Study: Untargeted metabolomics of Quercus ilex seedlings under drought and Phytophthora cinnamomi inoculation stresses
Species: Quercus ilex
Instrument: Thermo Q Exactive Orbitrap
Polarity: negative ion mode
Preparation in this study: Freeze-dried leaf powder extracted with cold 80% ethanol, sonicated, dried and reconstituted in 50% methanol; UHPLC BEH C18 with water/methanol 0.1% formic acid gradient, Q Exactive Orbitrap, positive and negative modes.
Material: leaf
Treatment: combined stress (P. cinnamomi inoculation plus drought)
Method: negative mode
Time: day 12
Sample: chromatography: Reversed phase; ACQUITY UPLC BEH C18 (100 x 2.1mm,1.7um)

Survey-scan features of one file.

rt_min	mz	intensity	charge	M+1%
1.47	170.9935	8.8e5	-	-
1.47	298.0332	7.9e5	-	-
1.48	96.9601	2.3e6	-	-
1.48	561.0220	2.2e6	2	55
1.48	563.1615	1.1e6	1	28
1.48	610.0105	1.1e6	2	53
1.48	622.4922	8.8e5	1	31
1.49	694.0627	8.5e5	2	81
1.50	133.0141	1.3e6	-	-
1.50	112.9822	2.0e6	-	-
1.53	543.0404	1.1e6	2	48
1.54	165.0556	1.2e6	-	-
1.55	112.9818	2.1e6	-	-
1.55	737.2356	1.2e6	1	34
1.55	645.1883	1.8e6	1	27
1.57	295.1032	3.4e6	1	11
1.57	205.0716	9.1e5	-	-
1.57	112.9819	2.1e6	-	-
1.59	182.0459	1.3e6	1	9
1.60	91.0036	7.0e6	-	-
1.60	112.9816	2.1e6	-	-
1.62	685.0576	1.3e6	2	69
1.62	746.0447	1.0e6	2	74
1.62	282.0843	8.2e5	-	-
1.62	735.5236	8.3e5	2	80
1.63	735.0538	5.1e6	2	67
1.63	697.0564	2.5e6	2	63
1.63	96.9601	2.2e6	-	-
1.63	664.0702	1.8e6	2	63
1.64	637.0576	1.1e6	2	70
1.65	783.0686	5.5e6	1	39
1.65	391.0307	4.4e6	2	35
1.67	96.9601	2.3e6	-	-
1.67	343.0668	5.6e6	1	16
1.67	186.0771	3.4e6	1	10
1.67	441.0442	1.6e6	1	18
1.68	647.2040	7.4e6	1	25
1.68	201.0405	5.2e6	1	9
1.68	745.1809	1.2e6	1	32
1.69	205.0353	1.9e6	1	8
1.70	78.9590	4.6e6	-	-
1.70	609.1250	1.4e6	1	37
1.74	112.9819	2.4e6	-	-
1.74	235.0458	1.3e6	1	12
1.74	773.0918	1.0e6	2	70
1.78	221.0666	1.3e6	-	-
1.78	473.1069	7.8e5	1	22
1.79	113.9888	6.6e6	-	-
1.79	112.9819	2.4e6	-	-
1.79	75.0087	8.4e5	-	-
1.79	112.9818	2.4e6	-	-
1.79	421.1352	2.4e6	-	-
1.79	142.9750	1.8e6	-	-
1.82	78.9590	4.9e6	-	-
1.82	265.0928	4.6e6	1	11
1.82	325.1147	1.1e6	1	17
1.83	131.0349	1.3e6	-	-
1.83	363.0696	8.2e5	-	-
1.86	147.0662	2.1e6	-	-
1.86	347.0981	7.7e5	1	19
1.86	633.0732	1.3e6	1	31
1.87	933.0641	6.5e6	1	46
1.87	477.0193	4.3e6	2	38
1.87	515.0165	4.1e6	2	40
1.87	1031.0409	8.6e5	1	42
1.87	526.0074	2.4e6	2	43
1.87	465.0204	2.3e6	2	42
1.87	933.5655	1.3e6	1	23
1.87	474.0257	8.7e5	2	39
1.88	538.4893	1.9e6	2	47
1.89	112.9822	2.5e6	-	-
1.89	142.9750	1.9e6	-	-
1.90	78.9590	5.0e6	-	-
1.91	881.1935	1.3e6	1	59
1.92	550.0311	8.9e5	2	49
1.95	113.9888	7.0e6	-	-
1.95	112.9816	2.5e6	-	-
1.95	142.9750	1.7e6	-	-
1.96	91.0036	7.6e6	-	-
1.96	112.9819	2.5e6	-	-
1.97	602.0624	2.8e6	2	62
1.97	645.1882	1.2e6	1	34
1.98	78.9590	5.4e6	-	-
1.98	167.0349	1.5e6	1	10
1.99	112.9818	2.7e6	-	-
2.00	536.0699	6.2e6	2	55
2.00	881.0456	1.3e6	1	44
2.00	205.0353	2.0e6	1	8
2.01	391.0306	4.8e6	2	40
2.02	142.9750	1.7e6	-	-
2.02	411.0238	9.6e5	1	17
2.02	325.1066	9.4e5	1	11
2.03	401.1088	3.1e6	1	21
2.04	142.9750	1.7e6	-	-
2.04	147.0662	1.1e6	-	-
2.06	451.1457	1.0e6	1	20
2.08	78.9590	5.1e6	-	-
2.08	89.0244	1.4e6	-	-
2.08	112.9897	2.5e6	-	-
2.08	185.0430	2.0e6	-	-
2.08	142.9750	1.8e6	-	-
2.09	237.0145	8.5e5	-	-
2.09	261.9780	8.7e5	-	-
2.11	78.9590	5.3e6	-	-
2.11	173.0818	1.6e6	1	11
2.12	112.9817	2.5e6	-	-
2.14	118.0590	1.3e6	-	-
2.15	113.9888	6.7e6	-	-
2.15	142.9750	1.7e6	-	-
2.19	343.0667	4.0e6	1	17
2.19	381.1302	1.3e6	-	-
2.19	441.0440	1.2e6	-	-
2.19	865.1984	4.9e6	1	51
2.19	78.9590	4.9e6	-	-
2.19	142.9749	1.6e6	-	-
2.20	89.0244	1.5e6	-	-
2.20	963.1753	7.7e5	-	-
2.21	112.9816	2.2e6	-	-
2.21	325.1139	8.7e5	1	13
2.22	532.5508	1.2e6	2	44
2.23	205.0716	1.1e6	-	-
2.23	532.0491	2.6e6	1	20
2.24	113.9887	6.5e6	-	-
2.24	142.9749	1.7e6	-	-
2.25	305.1604	8.6e5	-	-
2.26	89.0244	1.5e6	-	-
2.26	355.0669	1.3e6	-	-
2.28	538.0556	1.3e6	2	65
2.29	576.0531	2.9e6	2	56
2.29	587.0441	9.4e5	2	53
2.31	164.0716	7.8e5	-	-
2.33	89.0244	1.3e6	-	-
2.34	142.9749	1.7e6	-	-
2.36	100.9335	2.5e6	-	-
2.37	89.0244	1.3e6	1	6
2.38	779.2460	1.2e6	1	38
2.41	228.0513	1.0e6	1	11
2.41	112.9822	2.3e6	-	-
2.41	142.9749	1.7e6	-	-
2.42	153.0192	5.9e6	-	-
2.43	78.9590	5.4e6	-	-
2.43	112.9821	2.5e6	-	-
2.43	142.9749	1.8e6	-	-
2.43	131.0348	1.4e6	-	-
2.45	594.1333	3.8e6	1	24
2.45	691.1067	2.1e6	1	36
2.46	131.0348	1.3e6	-	-
2.47	89.0244	1.3e6	-	-
2.47	96.9601	2.6e6	-	-
2.48	78.9590	5.2e6	-	-
2.48	423.0020	1.2e6	1	26
2.48	611.1404	9.1e5	-	-
2.49	419.0594	7.0e6	-	-
2.49	100.9335	2.9e6	-	-
2.50	303.0508	4.0e6	-	-
2.50	373.0538	1.9e6	1	19
2.50	89.0244	1.5e6	-	-
2.50	113.9887	6.6e6	-	-
2.50	341.0430	3.8e6	1	17
2.50	420.0628	1.3e6	-	-
2.51	153.0192	5.8e6	-	-
2.51	142.9749	1.8e6	-	-
2.52	89.0244	1.3e6	1	6
2.53	181.0506	9.1e5	-	-
2.55	78.9590	5.5e6	-	-
2.56	473.1067	1.0e6	-	-
2.56	78.9590	5.3e6	-	-
2.58	78.9590	5.3e6	-	-
2.58	421.1351	3.4e6	1	21
2.58	89.0244	1.4e6	-	-
2.58	113.9887	6.6e6	-	-
2.60	78.9590	5.4e6	-	-
2.60	96.9601	2.6e6	-	-
2.63	78.9590	5.3e6	-	-
2.64	78.9590	5.2e6	-	-
2.66	112.9815	2.2e6	-	-
2.67	78.9590	5.8e6	-	-
2.67	142.9750	2.0e6	-	-
2.67	239.9030	9.4e5	-	-
2.67	145.9307	1.2e6	-	-
2.68	113.9888	6.3e6	-	-
2.68	112.9821	2.5e6	-	-
2.68	204.9021	1.3e6	-	-
2.69	241.8920	4.5e6	-	-
2.69	117.9286	1.9e6	-	-
2.69	89.0244	1.4e6	1	5
2.69	314.9052	1.3e6	-	-
2.71	89.0244	1.5e6	-	-
2.72	113.9888	6.6e6	-	-
2.72	112.9818	2.4e6	-	-
2.72	114.9339	8.2e5	-	-
2.72	142.9750	2.1e6	-	-
2.72	147.0298	8.0e5	-	-
2.73	173.0818	2.3e6	-	-
2.73	134.8946	1.2e6	-	-
2.73	154.9282	8.1e5	-	-
2.74	176.9359	4.0e6	-	-
2.74	100.9335	2.8e6	-	-
2.74	112.9817	2.6e6	-	-
2.74	291.8745	1.0e6	-	-
2.75	112.9822	2.5e6	-	-
2.75	113.9887	6.9e6	-	-
2.75	198.9363	2.9e6	-	-
2.75	96.9601	2.8e6	-	-
2.76	78.9591	5.6e6	-	-
2.76	89.0244	1.4e6	1	6
2.78	91.0036	6.4e6	-	-
2.79	295.1032	1.5e6	-	-
2.80	78.9590	5.5e6	-	-
2.80	112.9817	2.4e6	-	-
2.82	142.9750	2.0e6	-	-
2.83	78.9590	5.9e6	-	-
2.83	216.9283	4.7e6	-	-
2.84	247.8578	8.3e5	-	-
2.85	89.0244	1.3e6	-	-
2.85	145.9307	1.3e6	-	-
2.85	309.8793	9.8e5	-	-
2.90	112.9819	2.6e6	-	-
2.90	89.0244	1.4e6	-	-
2.91	207.9311	4.8e6	1	3
2.91	112.9816	2.5e6	-	-
2.93	113.9887	7.0e6	-	-
2.93	235.9260	7.0e6	-	-
2.94	112.9897	2.1e6	-	-
2.94	285.9084	9.4e5	-	-
2.95	279.1083	2.5e6	1	13
2.95	96.9601	1.8e6	-	-
2.96	248.9603	9.0e5	-	-
2.97	78.9590	4.7e6	-	-
2.97	232.9443	1.2e6	-	-
2.97	212.9108	8.9e5	-	-
3.00	174.9560	1.9e6	-	-
3.02	113.9887	6.7e6	-	-
3.03	91.0036	6.0e6	-	-
3.03	117.0556	1.4e6	-	-
3.04	147.0662	3.4e6	-	-
3.04	113.9887	6.8e6	-	-
3.04	112.9819	2.8e6	-	-
3.05	78.9590	3.9e6	-	-
3.05	112.9817	2.5e6	-	-
3.06	535.0621	9.4e5	2	50
3.06	423.0336	1.9e6	1	18
3.06	585.0586	1.1e6	2	61
3.06	547.0609	9.4e5	2	50
3.07	261.0073	1.3e6	1	11
3.07	439.0493	1.2e6	1	20
3.08	89.0244	1.3e6	-	-
3.08	197.0455	1.3e6	1	9
3.13	112.9817	2.3e6	-	-
3.14	503.1176	4.3e6	1	19
3.14	519.1329	1.4e6	1	26
3.14	100.9335	2.8e6	-	-
3.14	405.1401	2.1e6	1	20
3.14	355.0669	1.9e6	1	18
3.14	441.1168	1.0e6	1	23
3.15	91.0036	7.1e6	-	-
3.16	593.1300	7.2e6	1	34
3.16	691.1075	9.6e5	1	41
3.19	423.0336	1.4e6	-	-
3.20	591.1566	4.0e6	1	29
3.20	795.0829	1.5e6	2	76
3.20	316.0327	1.4e6	2	33
3.20	757.0849	8.4e5	2	73
3.20	91.0036	6.2e6	-	-
3.20	633.0732	3.2e6	1	31
3.20	475.0337	1.3e6	2	44
3.21	701.0707	1.1e6	2	67
3.21	156.0666	2.3e6	1	9
3.21	123.0451	1.4e6	1	8
3.22	198.0771	3.2e6	1	10
3.23	735.0537	1.5e6	2	72
3.23	697.0562	1.2e6	2	84
3.23	685.0574	1.1e6	2	58
3.23	309.1190	2.6e6	1	13
3.23	112.9816	2.0e6	-	-
3.23	609.1252	8.3e5	1	32
3.24	680.1016	4.4e6	2	76
3.24	367.1242	8.8e5	-	-
3.25	550.0312	1.9e6	2	57
3.26	782.0606	2.5e6	2	69
3.26	672.1038	1.3e6	2	70
3.27	783.5693	1.1e6	1	24
3.27	439.0549	8.0e5	-	-
3.27	153.0192	3.4e6	-	-
3.27	112.9816	2.1e6	-	-
3.28	754.0915	1.7e6	2	75
3.28	363.1297	1.1e6	-	-
3.28	318.0981	1.0e6	1	19
3.28	112.9822	2.2e6	-	-
3.28	463.1096	1.1e6	1	22
3.29	393.0497	5.6e6	1	15
3.30	881.1936	3.8e6	1	48
3.30	671.0968	2.2e6	2	75
3.30	611.5683	1.5e6	1	15
3.31	830.0972	1.5e6	2	84
3.31	401.1088	3.7e6	1	18
3.31	323.1346	2.1e6	1	16
3.31	897.1884	8.7e5	1	52
3.32	487.1095	1.7e6	1	20
3.32	881.0458	9.4e5	1	41
3.32	218.1033	3.9e6	1	10
3.32	483.0780	2.7e6	1	27
3.34	592.1220	9.4e5	2	70
3.34	748.1098	2.3e6	2	86
3.34	451.1245	2.2e6	1	26
3.35	576.1272	7.2e6	2	61
3.35	117.0556	4.1e6	1	6
3.35	497.1296	2.3e6	1	24
3.35	928.1083	1.1e6	2	88
3.36	443.1768	1.0e6	1	19
3.36	541.0258	7.7e5	2	52
3.37	536.0698	2.9e6	2	56
3.37	610.0595	2.1e6	2	72
3.37	533.0700	1.4e6	1	27
3.38	732.0963	1.5e6	2	75
3.38	849.1283	1.2e6	1	42
3.38	184.0614	1.0e6	-	-
3.39	327.0508	3.5e6	1	20
3.39	561.0651	2.8e6	1	22
3.39	279.1083	1.5e6	1	13
3.39	978.1415	1.4e6	2	108
3.39	509.0933	1.3e6	1	24
3.40	834.1104	3.3e6	2	78
3.40	633.0730	2.7e6	1	32
3.40	316.0327	1.2e6	2	33
3.41	601.0546	4.8e6	2	66
3.41	659.0595	1.5e6	2	57
3.41	651.5213	1.8e6	2	80
3.42	613.0532	7.3e6	2	57
3.43	662.0418	1.7e6	2	54
3.43	405.0824	1.3e6	1	21
3.44	881.1933	4.5e6	1	48
3.44	617.0683	2.4e6	2	55
3.45	164.9569	3.4e6	-	-
3.45	467.1194	2.4e6	1	23
3.45	112.9815	2.0e6	-	-
3.45	207.9311	1.4e6	-	-
3.45	204.0301	1.3e6	1	12
3.46	584.1247	2.2e6	2	63
3.46	754.0913	1.5e6	2	78
3.46	174.9560	1.4e6	-	-
3.46	241.8920	8.1e5	-	-
3.47	235.9259	2.3e6	-	-
3.47	676.0810	9.0e5	2	54
3.47	113.9888	6.2e6	-	-
3.48	112.9819	2.2e6	-	-
3.48	618.0559	9.2e5	2	70
3.48	475.0338	7.9e5	2	52
3.49	606.1614	9.2e5	1	35
3.50	593.1298	5.8e6	1	34
3.50	355.0669	3.6e6	1	15
3.50	419.0983	1.2e6	1	30
3.51	576.1265	3.3e6	2	57
3.52	366.0827	3.1e6	1	17
3.52	279.1083	1.5e6	1	13
3.53	137.0242	1.6e6	-	-
3.54	112.9819	2.1e6	-	-
3.54	671.0972	9.3e5	2	82
3.54	89.0244	1.3e6	-	-
3.54	145.0505	1.0e6	-	-
3.55	723.1565	9.5e5	1	40
3.55	664.0703	3.3e6	2	64
3.55	183.0297	1.3e6	1	10
3.55	465.1037	1.1e6	1	25
3.57	599.1165	2.3e6	1	33
3.59	865.1983	6.9e6	1	51
3.59	203.0561	1.3e6	1	10
3.59	708.0784	1.0e6	2	78
3.60	463.0884	1.0e6	-	-
3.61	514.0384	4.5e6	2	52
3.61	433.0774	2.2e6	1	20
3.61	437.1086	8.5e5	1	22
3.61	509.0934	7.9e5	1	26
3.61	531.0543	7.9e5	1	26
3.61	746.0941	7.1e6	2	79
3.61	112.9816	1.8e6	-	-
3.61	479.0829	1.8e6	1	25
3.61	754.0914	1.4e6	2	73
3.61	327.0508	8.9e5	1	21
3.62	745.1395	9.2e5	1	40
3.63	881.1933	3.6e6	1	44
3.63	203.0826	2.9e6	1	13
3.63	577.1737	9.4e5	-	-
3.64	112.9818	1.7e6	-	-
3.64	652.1331	1.1e6	2	72
3.64	153.0192	6.9e6	1	8
3.64	169.0141	1.9e6	1	10
3.64	125.0242	1.5e6	-	-
3.65	91.0036	7.5e6	-	-
3.65	247.1185	8.0e5	1	17
3.65	181.0506	3.2e6	1	11
3.66	617.0494	1.4e6	2	53
3.66	429.1037	3.0e6	1	21
3.66	112.9817	1.8e6	-	-
3.66	383.0981	1.7e6	1	22
3.66	728.1563	1.1e6	-	-
3.66	173.0089	1.1e6	-	-
3.69	645.1224	3.6e6	-	-
3.70	691.1280	4.4e6	1	39
3.70	613.1116	3.9e6	1	34
